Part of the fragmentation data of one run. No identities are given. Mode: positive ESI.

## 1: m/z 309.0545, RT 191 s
292.032  171; 291.882  186; 291.077  127; 271.253  186;
270.006  157; 265.105  137; 261.023  157; 254.951  186;
252.208  196; 243.090  279; 232.991  235; 231.993  181;
230.997  999; 228.071  166; 227.071  230; 217.074  191;
198.971  211; 185.021  264; 177.062  220; 151.095  220;
151.041  137; 143.954  240; 121.028  186; 107.015  259;
105.032  64; 76.035  264

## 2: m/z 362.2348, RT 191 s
360.179  430; 349.978  316; 338.000  910; 330.145  619;
301.150  556; 299.192  341; 296.986  632; 271.912  468;
264.995  430; 243.151  696; 241.115  594; 221.137  670;
199.126  772; 185.183  379; 184.164  632; 178.120  556;
155.100  859; 133.085  999

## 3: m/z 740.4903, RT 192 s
738.911  568; 700.883  764; 697.107  862; 696.991  529;
681.244  764; 679.091  725; 670.382  744; 656.076  803;
655.190  372; 654.945  548; 651.452  783; 647.624  960;
619.946  587; 574.201  392; 562.000  568; 533.628  470;
513.895  470; 459.313  725; 457.065  842; 443.785  744;
434.122  587; 408.901  587; 353.011  960; 333.142  607;
271.096  823; 177.110  431; 143.020  999; 135.005  999;
133.086  764

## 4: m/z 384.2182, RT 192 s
382.705  256; 382.261  354; 382.199  261; 382.106  177;
381.704  256; 374.221  576; 373.723  275; 373.210  999;
368.248  187; 367.992  202; 361.252  172; 348.911  202;
342.898  261; 342.043  192; 341.238  212; 332.224  290;
330.876  167; 327.335  197; 325.165  261; 316.880  167;
295.032  217; 293.203  246; 277.131  221; 277.104  182;
274.860  217; 255.142  231; 254.135  202; 232.124  241;
221.144  212; 210.113  202; 195.122  310; 133.086  217;
132.884  221

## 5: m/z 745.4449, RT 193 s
743.410  592; 742.446  372; 725.580  626; 725.435  558;
720.946  576; 710.752  389; 691.680  762; 685.670  85;
667.680  796; 663.000  999; 658.530  406; 627.105  592;
622.912  491; 618.129  660; 609.002  508; 607.197  592;
596.940  576; 562.292  372; 490.880  694; 429.076  542;
413.764  609; 352.693  102; 346.981  576; 327.839  812;
325.922  694; 215.146  339

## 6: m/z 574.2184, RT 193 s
572.701  240; 572.310  206; 572.175  347; 571.677  214;
554.839  180; 552.087  116; 539.518  287; 537.524  171;
528.722  167; 528.205  261; 524.727  232; 523.915  159;
523.729  360; 523.235  999; 517.274  232; 514.761  253;
514.219  180; 501.196  103; 495.276  124; 495.245  176;
494.263  197; 492.358  141; 483.271  184; 480.947  163;
480.231  261; 475.256  129; 439.045  129; 413.857  116;
404.980  201; 384.209  171; 348.012  206; 257.043  154

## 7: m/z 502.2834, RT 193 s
499.892  454; 499.781  394; 491.282  494; 486.096  373;
465.757  535; 462.230  434; 451.752  666; 450.745  999;
450.239  474; 448.243  424; 443.462  172; 427.017  394;
425.227  565; 413.946  666; 407.141  373; 389.975  303;
381.126  373; 377.118  182; 365.029  424; 356.932  272;
343.930  535; 339.216  323; 325.276  404; 289.972  192;
177.110  252

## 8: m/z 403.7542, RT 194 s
401.229  241; 396.734  230; 396.251  214; 396.207  225;
395.737  511; 395.226  999; 394.814  274; 394.222  285;
392.765  198; 387.214  181; 386.235  241; 384.739  165;
384.252  203; 374.875  274; 365.223  170; 362.926  176;
361.078  241; 347.277  225; 324.283  176; 317.096  181;
306.940  230; 279.917  230; 254.142  313; 248.023  192;
224.861  274; 210.121  313; 177.110  192; 155.100  423;
133.088  434

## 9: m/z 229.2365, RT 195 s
227.032  68; 221.952  41; 200.963  113; 196.124  118;
193.176  66; 193.121  111; 192.033  131; 186.960  113;
185.178  118; 184.994  38; 184.170  999; 167.044  90;
163.937  70; 147.120  90; 145.942  77; 143.966  93;
142.991  68; 142.963  111; 136.928  88; 131.104  63;
130.010  88; 129.947  93; 127.113  188; 84.113  70

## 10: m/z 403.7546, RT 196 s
401.683  235; 396.232  178; 395.735  377; 395.230  999;
394.724  162; 393.768  251; 393.262  162; 385.243  261;
384.236  188; 384.014  220; 381.693  335; 373.720  298;
373.224  256; 365.230  188; 362.937  241; 361.896  371;
360.708  220; 347.196  214; 331.184  199; 298.954  220;
298.161  272; 282.921  267; 282.884  204; 277.091  225;
276.165  298; 262.120  277; 249.108  199; 232.127  549;
210.116  230; 188.098  225; 175.101  256; 173.084  230;
165.083  183; 133.086  497

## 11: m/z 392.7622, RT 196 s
387.319  132; 385.239  193; 384.739  228; 384.233  999;
381.099  330; 375.966  223; 375.862  157; 375.172  193;
373.217  142; 370.753  208; 362.217  152; 354.208  147;
343.937  208; 337.163  299; 311.976  193; 279.095  218;
277.025  177; 261.110  188; 260.894  198; 254.148  309;
249.960  162; 243.146  238; 232.127  269; 224.205  259;
220.925  259; 210.130  436; 199.125  208; 149.017  203;
133.089  314; 96.094  223

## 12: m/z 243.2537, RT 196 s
243.252  828; 241.137  300; 239.077  390; 185.169  333;
184.169  999; 183.074  276; 181.125  447; 171.122  138;
154.993  65; 154.969  349; 141.068  447; 114.954  65;
111.119  439; 100.044  49

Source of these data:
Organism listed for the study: Homo sapiens
Mass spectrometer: maXis
Study: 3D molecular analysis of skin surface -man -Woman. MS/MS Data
